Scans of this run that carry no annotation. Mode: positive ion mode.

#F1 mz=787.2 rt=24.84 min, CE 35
peak_mz|Abund
317.1|5483
359.2|269
427.2|289
463.1|1130
479.0|10000
607.1|214
625.0|5005
641.0|4351
768.2|241
769.1|424

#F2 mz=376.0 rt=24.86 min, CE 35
peak_mz|Abund
308.0|10000

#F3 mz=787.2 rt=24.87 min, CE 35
peak_mz|Abund
317.0|5581
359.1|232
383.2|235
427.1|280
463.2|994
479.0|10000
553.4|299
607.0|258
625.0|4565
640.9|4150
768.3|577
769.2|521

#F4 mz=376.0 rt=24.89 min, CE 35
peak_mz|Abund
308.0|10000

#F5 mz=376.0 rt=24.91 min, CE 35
peak_mz|Abund
308.0|10000

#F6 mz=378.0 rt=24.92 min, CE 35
peak_mz|Abund
310.0|10000

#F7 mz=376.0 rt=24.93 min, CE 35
peak_mz|Abund
308.0|10000

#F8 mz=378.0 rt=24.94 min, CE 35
peak_mz|Abund
310.0|10000

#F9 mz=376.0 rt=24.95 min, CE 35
peak_mz|Abund
308.0|10000

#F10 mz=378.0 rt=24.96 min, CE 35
peak_mz|Abund
310.0|10000

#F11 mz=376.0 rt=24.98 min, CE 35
peak_mz|Abund
308.0|10000

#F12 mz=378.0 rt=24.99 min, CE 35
peak_mz|Abund
310.0|10000

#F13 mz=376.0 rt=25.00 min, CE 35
peak_mz|Abund
307.9|10000

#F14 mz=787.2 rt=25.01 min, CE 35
peak_mz|Abund
317.1|5933
359.2|256
427.1|285
445.1|202
463.1|812
479.0|10000
625.0|3020
641.0|4695

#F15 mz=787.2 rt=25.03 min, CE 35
peak_mz|Abund
317.1|5796
359.1|275
427.1|204
463.1|843
479.0|10000
625.0|3032
640.9|5020

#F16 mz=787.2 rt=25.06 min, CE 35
peak_mz|Abund
317.1|5479
359.3|273
427.2|256
463.2|855
479.0|10000
624.5|296
625.1|2515
640.4|374
641.0|4685

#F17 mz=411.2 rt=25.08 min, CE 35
peak_mz|Abund
185.1|529
249.1|10000
291.2|1213
321.3|288
351.3|795

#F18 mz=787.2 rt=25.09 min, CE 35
peak_mz|Abund
317.1|5547
359.3|270
427.2|228
461.2|222
463.1|867
479.0|10000
624.9|2930
641.0|5078

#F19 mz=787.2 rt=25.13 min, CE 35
peak_mz|Abund
317.1|5732
359.1|274
427.1|255
461.2|218
463.1|987
479.0|10000
624.9|3191
640.4|228
641.0|4790

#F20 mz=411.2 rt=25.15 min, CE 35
peak_mz|Abund
185.1|317
249.2|10000
291.2|1389
321.2|432
351.3|668
393.3|321

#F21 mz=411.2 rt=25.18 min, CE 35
peak_mz|Abund
185.2|381
249.2|10000
291.1|1388
321.3|524
351.3|903
393.1|212

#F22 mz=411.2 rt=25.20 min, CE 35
peak_mz|Abund
185.1|345
249.2|10000
291.2|1198
321.1|402
351.2|835
393.2|253

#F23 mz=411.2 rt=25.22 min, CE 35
peak_mz|Abund
185.2|307
249.2|10000
291.1|1526
321.3|338
351.3|552
393.3|228

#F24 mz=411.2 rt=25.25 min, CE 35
peak_mz|Abund
185.1|307
249.1|10000
291.1|1193
321.3|357
351.3|884
393.4|224

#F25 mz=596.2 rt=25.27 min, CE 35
peak_mz|Abund
457.2|2439
458.1|3474
475.1|826
476.2|1032
482.3|308
499.1|338
500.1|663
511.1|509
512.1|1331
523.1|249
524.2|616
529.1|863
530.1|1644
541.1|391
542.2|987
559.1|1500
560.1|2925
577.1|6045
578.1|10000

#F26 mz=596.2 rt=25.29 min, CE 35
peak_mz|Abund
405.1|211
457.1|1600
458.2|3694
475.1|529
476.1|1143
482.1|403
500.2|626
511.2|346
512.1|1205
524.2|630
529.1|441
530.1|1803
541.3|290
542.2|914
559.3|1083
560.2|2595
577.1|2959
578.1|10000

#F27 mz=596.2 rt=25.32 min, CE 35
peak_mz|Abund
402.3|217
457.1|3054
458.2|3394
475.1|1077
476.2|1165
481.2|236
482.2|372
499.1|437
500.2|712
511.1|628
512.2|1225
523.1|385
524.2|588
529.1|1198
530.1|1588
541.1|496
542.2|943
559.1|1921
560.1|2966
577.1|7505
578.1|10000

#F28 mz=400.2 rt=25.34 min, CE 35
peak_mz|Abund
127.0|424
145.0|1055
163.0|2025
217.1|657
221.0|283
223.0|229
241.1|538
250.3|602
251.0|4429
258.9|4495
268.0|227
277.0|1311
294.9|10000
346.9|410
382.7|1792

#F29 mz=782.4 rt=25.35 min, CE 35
peak_mz|Abund
325.4|411
334.4|413
367.1|737
382.4|524
395.1|461
399.9|783
411.1|558
412.3|432
443.2|487
491.2|1141
492.4|396
534.1|466
602.3|467
617.7|466
620.2|4805
621.4|3401
652.0|1046
655.2|484
656.2|447
692.3|595
694.4|501
708.5|589
717.2|537
738.1|1930
747.2|1416
759.7|635
764.2|3010
765.4|10000

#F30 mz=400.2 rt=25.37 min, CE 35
peak_mz|Abund
127.0|379
133.1|217
145.1|953
163.0|2303
216.9|635
220.9|438
223.1|247
240.9|829
250.4|945
251.0|4243
259.0|4299
268.1|244
276.9|1396
294.9|10000
346.8|375
382.1|457
382.9|1578

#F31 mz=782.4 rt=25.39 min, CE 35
peak_mz|Abund
395.1|2761
400.1|1680
411.1|1396
412.2|1659
425.3|1415
449.3|1384
473.9|6567
491.0|5361
513.9|2051
584.4|1429
602.3|4995
618.2|2808
620.2|8662
621.2|10000
637.6|2416
650.1|2100
651.5|4451
656.2|1702
696.1|1733
698.8|1368
707.8|2756
738.3|3130
746.1|2683
747.1|2656
759.9|1941
763.7|2250
764.4|5137
765.2|8740

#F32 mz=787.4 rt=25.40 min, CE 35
peak_mz|Abund
402.4|895
403.3|405
404.3|1543
405.2|10000
465.3|348
479.1|588
593.3|448
594.9|2296
595.7|3403
597.4|279
607.5|229
624.2|874
625.2|1716
639.6|200
641.0|331
725.2|323
739.2|831
742.6|348
743.4|1749
757.3|466
768.3|468
769.4|1490

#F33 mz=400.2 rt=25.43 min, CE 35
peak_mz|Abund
127.1|386
145.0|1024
163.0|2275
216.9|667
220.9|262
241.0|687
250.9|5469
259.0|4810
268.0|271
276.4|223
277.1|1199
294.9|10000
346.6|444
382.8|1903

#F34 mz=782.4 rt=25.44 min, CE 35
peak_mz|Abund
244.1|1017
359.1|1273
400.3|1398
427.4|1361
445.5|1345
474.0|3345
491.1|5596
508.2|1105
553.7|1714
568.3|897
581.8|1207
587.5|1362
590.5|1234
591.2|1663
601.4|1143
602.3|3679
619.4|2109
620.1|6660
621.3|4126
652.4|1194
663.3|944
693.2|1190
708.0|4629
738.2|2917
747.5|1912
750.1|945
764.2|10000
765.3|8394

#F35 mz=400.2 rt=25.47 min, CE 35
peak_mz|Abund
127.1|358
145.1|911
163.0|2012
217.0|656
220.8|394
223.1|212
241.1|614
250.3|527
250.9|4653
259.0|4719
268.0|217
277.1|1093
294.9|10000
346.6|520
382.0|280
382.9|1907

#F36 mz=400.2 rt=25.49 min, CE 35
peak_mz|Abund
127.1|387
145.0|956
163.0|2190
217.0|623
220.9|426
223.0|225
240.6|378
241.2|385
250.9|5278
258.9|4817
268.0|287
276.9|1362
294.9|10000
346.8|355
381.9|213
382.7|2137

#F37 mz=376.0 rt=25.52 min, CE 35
peak_mz|Abund
308.0|10000

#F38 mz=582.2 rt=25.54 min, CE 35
peak_mz|Abund
426.1|207
443.1|443
444.1|1180
461.2|291
462.1|825
474.1|764
486.2|618
498.2|847
510.3|200
515.3|416
516.1|1886
527.3|341
528.2|1747
545.2|586
546.2|3203
563.3|2050
564.1|10000

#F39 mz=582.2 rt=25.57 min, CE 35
peak_mz|Abund
425.2|219
426.2|350
443.1|1495
444.1|1771
461.2|707
462.2|703
473.1|420
474.1|697
485.1|287
486.2|480
497.1|508
498.2|905
515.1|1022
516.2|2058
527.1|1272
528.1|2313
545.2|2235
546.1|3835
563.1|6611
564.1|10000

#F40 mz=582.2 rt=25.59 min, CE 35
peak_mz|Abund
426.1|468
443.2|1350
444.1|2534
461.1|355
462.1|714
473.2|229
474.2|612
486.2|428
492.2|301
497.2|327
498.2|1156
515.2|467
516.2|2078
527.2|739
528.2|3142
545.2|1719
546.1|4629
563.2|3042
564.1|10000

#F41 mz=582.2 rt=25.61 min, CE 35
peak_mz|Abund
425.2|287
426.2|537
443.1|1614
444.1|3386
461.2|390
462.1|636
474.2|447
486.1|302
492.2|303
497.2|296
498.2|1151
515.2|502
516.1|1951
527.3|1019
528.1|3604
545.3|1770
546.1|5942
563.1|2595
564.1|10000

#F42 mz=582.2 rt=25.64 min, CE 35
peak_mz|Abund
425.2|223
426.2|659
443.1|1384
444.2|4316
461.2|320
462.2|565
474.2|446
486.2|215
492.2|467
497.1|222
498.2|1342
515.3|410
516.2|2028
527.3|670
528.2|4553
545.4|1345
546.1|6479
563.2|1760
564.1|10000

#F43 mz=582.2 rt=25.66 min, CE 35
peak_mz|Abund
425.1|351
426.2|796
443.1|1963
444.1|5073
461.1|300
462.1|615
474.2|427
492.1|492
497.2|364
498.2|1624
510.1|240
515.3|578
516.2|2106
527.2|1265
528.2|5166
545.1|1801
546.1|7529
563.3|3186
564.1|10000

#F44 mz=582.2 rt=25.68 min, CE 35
peak_mz|Abund
425.2|371
426.2|839
443.2|1738
444.1|5068
461.2|272
462.2|633
474.1|388
491.2|233
492.2|536
497.1|254
498.2|1553
515.3|446
516.1|2085
527.3|1208
528.1|5015
545.3|2014
546.1|7700
563.3|2338
564.1|10000

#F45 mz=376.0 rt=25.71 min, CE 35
peak_mz|Abund
308.0|10000

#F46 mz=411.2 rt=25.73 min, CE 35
peak_mz|Abund
175.1|780
185.1|1270
201.1|2625
203.1|10000
231.3|1093
233.2|818
247.2|457
248.1|396
249.2|6953
255.0|253
257.1|242
291.2|907
297.6|201
306.2|208
321.2|649
327.3|4902
330.3|305
351.2|1688
353.2|1207
355.2|8037
367.4|812
375.2|502
393.3|8545

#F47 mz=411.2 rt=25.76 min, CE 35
peak_mz|Abund
175.1|744
185.1|1399
201.0|2418
203.1|10000
231.2|1670
233.2|361
247.2|298
248.2|212
249.1|6826
255.1|311
257.3|514
291.2|1071
321.2|920
327.3|4771
351.3|1138
353.3|664
355.2|9785
367.2|852
375.2|232
393.3|8726

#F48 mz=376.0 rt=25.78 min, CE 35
peak_mz|Abund
308.0|10000

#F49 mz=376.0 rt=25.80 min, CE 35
peak_mz|Abund
308.0|10000

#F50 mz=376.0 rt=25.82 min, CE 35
peak_mz|Abund
308.0|10000

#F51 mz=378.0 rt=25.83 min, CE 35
peak_mz|Abund
243.2|1473
244.2|379
310.0|10000
359.2|220

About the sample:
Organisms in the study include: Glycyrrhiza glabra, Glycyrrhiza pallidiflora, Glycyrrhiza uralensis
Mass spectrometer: LTQ-FT (Thermo Fisher Scientific)
Sample: organism: Glycyrrhiza pallidiflora; isolate: KDRI2022_SE34_GP0001; tissue: leaf
Project: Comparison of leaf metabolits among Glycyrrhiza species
